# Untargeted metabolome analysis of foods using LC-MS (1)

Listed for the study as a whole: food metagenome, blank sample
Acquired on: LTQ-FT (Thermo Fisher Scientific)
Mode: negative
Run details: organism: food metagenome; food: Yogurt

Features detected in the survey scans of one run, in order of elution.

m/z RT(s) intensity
1174.000 2040 1.0e4
1381.045 2040 9.1e3
1019.495 2040 8.1e3
1104.848 2040 6.5e3
1100.505 2042 3.7e4
982.414 2042 2.2e4
196.503 2042 2.1e4
1005.474 2042 1.2e4
1154.469 2042 1.0e4
557.751 2044 3.6e4
690.539 2044 1.9e4
613.815 2044 1.9e4
394.599 2044 1.1e4
920.713 2044 8.0e3
502.211 2044 7.5e3
460.364 2044 7.5e3
782.337 2046 2.7e4
674.338 2046 1.8e4
672.338 2048 1.2e4
805.415 2048 8.8e3
984.439 2050 1.3e4
460.350 2050 1.3e4
802.434 2050 9.6e3
981.919 2050 9.1e3
950.462 2050 7.4e3
588.199 2050 7.3e3
1045.483 2050 7.2e3
1029.436 2051 2.4e4
1029.417 2051 1.3e4
982.356 2051 7.5e3
613.832 2051 6.8e3
971.400 2053 3.8e4
690.521 2053 3.2e4
789.168 2053 2.5e4
1018.466 2053 1.1e4
1006.447 2053 9.1e3
982.176 2053 6.5e3
613.789 2055 3.6e4
1020.444 2055 3.2e4
552.414 2055 2.5e4
424.935 2055 2.1e4
394.582 2055 2.0e4
1172.483 2055 1.7e4
460.342 2055 1.5e4
1143.574 2055 1.2e4
479.854 2055 1.1e4
1009.448 2055 9.6e3
448.262 2055 7.2e3
448.542 2055 7.0e3
559.019 2055 6.8e3
539.574 2055 6.8e3
1004.470 2056 3.0e4
612.650 2056 2.4e4
1036.407 2056 1.8e4
1082.413 2056 1.7e4
982.583 2056 1.7e4
610.571 2056 1.2e4
982.665 2056 1.0e4
450.507 2056 9.8e3
519.589 2056 9.7e3
991.509 2056 9.4e3
1035.400 2056 9.2e3
750.993 2056 9.1e3
1066.441 2056 8.5e3
520.215 2056 8.3e3
561.637 2056 8.2e3
521.471 2056 8.1e3
983.622 2056 7.4e3
982.770 2056 7.1e3
1188.506 2056 7.1e3
359.733 2056 6.6e3
982.794 2056 6.4e3
982.840 2056 6.2e3
983.739 2056 6.0e3
196.503 2058 3.9e4
562.955 2058 3.9e4
984.454 2058 3.8e4
690.508 2058 3.7e4
716.349 2058 3.3e4
561.199 2058 3.0e4
614.744 2058 2.7e4
613.771 2058 2.5e4
560.325 2058 2.4e4
519.214 2058 2.1e4
520.717 2058 2.0e4
562.076 2058 1.7e4
552.397 2058 1.7e4
483.074 2058 1.7e4
674.488 2058 1.6e4
196.703 2058 1.6e4
560.762 2058 1.5e4
839.172 2058 1.3e4
966.130 2058 1.3e4
424.920 2058 1.2e4
983.557 2058 1.2e4
845.084 2058 1.2e4
518.093 2058 9.1e3
983.599 2058 9.0e3
562.515 2058 8.8e3
559.890 2058 8.4e3
982.829 2058 8.2e3
516.729 2058 8.0e3
611.956 2058 7.9e3
982.270 2058 7.8e3
539.595 2058 7.5e3
975.380 2058 7.2e3
481.566 2058 7.0e3
982.747 2058 7.0e3
958.411 2058 6.6e3
480.815 2058 6.3e3
844.093 2058 6.3e3
982.188 2058 6.3e3
563.249 2058 6.2e3
521.094 2058 6.0e3
564.132 2058 6.0e3
962.255 2060 4.0e4
613.781 2060 3.7e4
964.835 2060 3.6e4
843.104 2060 3.3e4
517.720 2060 3.1e4
959.689 2060 3.0e4
750.210 2060 2.9e4
563.837 2060 2.6e4
1120.626 2060 2.5e4
967.429 2060 2.5e4
748.649 2060 2.5e4
673.226 2060 2.4e4
747.095 2060 2.4e4
1124.127 2060 2.4e4
552.404 2060 2.3e4
1122.374 2060 2.2e4
394.577 2060 2.0e4
677.026 2060 1.9e4
424.928 2060 1.9e4
675.754 2060 1.8e4
1125.886 2060 1.7e4
846.078 2060 1.6e4
1080.464 2060 1.6e4
841.134 2060 1.5e4
502.182 2060 1.3e4
520.466 2060 1.3e4
671.969 2060 1.3e4
1348.939 2060 1.3e4
613.695 2060 1.3e4
480.494 2060 1.2e4
1354.017 2060 1.2e4
481.136 2060 1.2e4
1343.902 2060 1.2e4
517.969 2060 1.2e4
982.654 2060 1.1e4
517.348 2060 1.1e4
751.777 2060 1.0e4
840.152 2060 9.3e3
518.342 2060 8.8e3
973.622 2060 8.7e3
747.871 2060 8.2e3
1173.488 2060 7.6e3
982.782 2060 7.4e3
980.482 2060 7.3e3
519.965 2060 7.3e3
518.715 2060 7.3e3
982.120 2060 7.2e3
963.544 2060 7.1e3
982.211 2060 7.0e3
558.586 2060 6.5e3
957.137 2060 6.4e3
1211.643 2062 2.7e4
1018.495 2062 2.6e4
975.409 2062 1.7e4
1218.469 2062 1.4e4
982.379 2062 1.4e4
518.840 2062 1.3e4
482.103 2062 1.1e4
502.200 2062 1.0e4
1110.253 2062 8.9e3
837.220 2062 8.6e3
960.971 2062 8.5e3
564.722 2062 8.5e3
1129.419 2062 8.3e3
611.609 2062 8.0e3
480.708 2062 7.8e3
480.174 2062 7.5e3
982.759 2062 7.2e3
982.223 2062 6.3e3
982.805 2062 6.0e3
982.546 2064 2.8e4
613.793 2064 2.7e4
982.558 2064 2.3e4
982.356 2064 1.2e4
920.674 2064 1.2e4
1104.801 2064 1.2e4
982.281 2064 8.2e3
982.293 2064 7.5e3
518.591 2064 7.2e3
989.692 2064 6.6e3
563.543 2064 6.6e3
1236.560 2065 2.2e4
394.587 2065 1.5e4
1080.476 2065 1.2e4
1130.521 2067 3.7e4
981.484 2067 3.4e4
181.050 2067 2.8e4
216.129 2067 2.6e4
1178.588 2067 2.2e4
520.341 2067 1.2e4
481.781 2067 1.0e4
1044.515 2067 9.6e3
479.852 2067 9.0e3
518.965 2067 8.9e3
670.716 2067 7.3e3
539.609 2067 6.5e3
690.542 2069 3.4e4
984.525 2069 2.7e4
1017.498 2069 2.4e4
1127.649 2069 2.1e4
216.329 2069 1.6e4
1116.587 2069 1.5e4
615.796 2069 1.4e4
552.427 2069 1.3e4
946.441 2069 1.3e4
1104.843 2069 1.3e4
833.393 2069 1.3e4
424.949 2069 1.2e4
690.561 2069 1.1e4
394.595 2069 1.1e4
516.976 2069 1.1e4
1180.534 2069 1.1e4
1300.629 2069 1.0e4
394.606 2069 1.0e4
1081.705 2069 9.9e3
1091.533 2069 9.6e3
424.961 2069 8.7e3
1079.610 2069 8.7e3
1081.733 2069 8.4e3
565.610 2069 8.2e3
1342.671 2069 8.1e3
1081.719 2069 8.0e3
1118.883 2069 6.9e3
359.727 2069 6.5e3
559.454 2069 6.2e3
613.815 2071 3.3e4
216.128 2071 3.0e4
993.522 2071 2.3e4
1080.675 2071 2.2e4
1081.658 2071 2.0e4
424.954 2071 1.9e4
1080.499 2071 1.8e4
394.600 2071 1.6e4
460.365 2071 1.4e4
545.295 2071 1.3e4
671.328 2071 1.2e4
1080.414 2071 9.3e3
1080.386 2071 9.0e3
1080.316 2071 8.2e3
368.295 2071 7.6e3
359.738 2071 7.1e3
1080.358 2071 6.9e3
1078.610 2071 6.6e3
1080.780 2071 6.1e3
1316.591 2071 5.9e3
752.470 2073 2.9e4
613.803 2073 2.6e4
711.299 2073 2.5e4
789.166 2073 2.1e4
552.422 2073 1.7e4
424.941 2073 1.5e4
866.480 2073 1.1e4
867.498 2073 8.8e3
995.536 2074 8.2e3
539.602 2074 6.2e3
1293.630 2076 3.7e4
690.526 2076 2.7e4
920.691 2076 1.0e4
1047.576 2076 7.3e3
646.309 2077 1.7e4
259.130 2077 1.2e4
631.316 2079 1.5e4
363.109 2080 4.1e4
913.502 2080 2.7e4
1008.549 2080 2.6e4
587.306 2080 1.5e4
613.822 2080 1.5e4
599.087 2080 1.0e4
394.602 2080 9.1e3
973.469 2082 2.5e4
552.441 2082 1.0e4
387.067 2082 6.1e3
502.223 2082 5.8e3
958.365 2084 1.0e4
1285.698 2086 1.1e4
718.381 2086 1.1e4
719.339 2086 8.4e3
460.357 2086 7.2e3
839.407 2087 3.1e4
833.399 2087 1.0e4
424.945 2087 1.0e4
394.592 2087 9.9e3
903.449 2089 2.4e4
1012.497 2089 2.0e4
1366.199 2089 1.9e4
903.506 2089 1.9e4
180.701 2089 1.1e4
1250.613 2089 8.9e3
1186.139 2089 8.8e3
903.530 2089 6.8e3
1168.126 2091 3.2e4
1226.489 2091 2.7e4
1022.544 2091 6.8e3
931.515 2093 1.9e4
1156.590 2093 1.3e4
552.399 2093 1.2e4
1315.631 2093 9.9e3
394.574 2093 9.3e3
954.517 2093 9.1e3
424.925 2093 9.0e3
784.427 2093 8.1e3
798.307 2095 8.7e3
669.302 2097 1.5e4
876.250 2097 1.5e4
867.352 2097 6.8e3
164.470 2097 6.8e3
1433.763 2097 6.6e3
844.313 2097 6.1e3
718.334 2099 1.9e4
1316.133 2099 1.6e4
143.676 2099 1.3e4
822.292 2099 1.3e4
822.361 2099 9.3e3
860.288 2099 7.2e3
724.353 2099 6.6e3
718.383 2101 2.5e4
718.326 2101 2.1e4
690.515 2101 1.9e4
613.791 2101 1.8e4
718.398 2101 1.4e4
781.360 2101 1.4e4
789.163 2101 1.4e4
552.417 2101 1.1e4
740.345 2101 1.1e4
718.314 2101 1.0e4
718.410 2101 8.5e3
718.416 2101 8.4e3
718.308 2101 8.2e3
460.349 2101 7.2e3
1104.803 2101 6.9e3
718.295 2101 6.5e3
816.343 2101 6.5e3
718.423 2101 6.4e3
718.435 2101 6.4e3
630.312 2101 6.1e3
674.338 2103 4.1e4
772.283 2103 2.3e4
771.275 2103 1.3e4
789.151 2103 1.3e4
742.322 2103 1.0e4
394.581 2103 7.4e3
1285.172 2103 6.3e3
754.341 2104 2.7e4
756.320 2104 1.7e4
1437.739 2104 1.7e4
552.409 2104 1.2e4
920.671 2104 7.1e3
1433.260 2104 6.1e3
744.343 2106 2.4e4
690.504 2106 1.7e4
394.579 2106 1.1e4
424.931 2106 9.6e3
779.348 2108 3.8e4
1412.740 2108 1.9e4
479.215 2108 1.8e4
1228.684 2108 1.5e4
1363.002 2108 6.2e3
1365.696 2110 1.6e4
613.801 2110 1.1e4
1367.200 2110 1.1e4
1115.540 2110 8.7e3
1149.458 2113 1.8e4
983.471 2113 1.7e4
571.346 2113 1.3e4
840.405 2113 8.8e3
755.358 2113 8.0e3
995.453 2113 7.6e3
1416.165 2113 7.6e3
574.224 2113 6.4e3
1330.139 2113 6.2e3
626.315 2115 3.9e4
915.397 2115 3.1e4
1322.179 2115 2.1e4
723.836 2115 1.8e4
475.183 2115 1.1e4
601.266 2115 6.6e3
951.339 2115 6.5e3
671.310 2117 2.3e4
1206.147 2117 9.8e3
1343.625 2120 3.4e4
871.406 2120 2.5e4
734.803 2120 1.2e4
977.353 2120 7.8e3
824.878 2120 6.7e3
590.743 2122 4.1e4
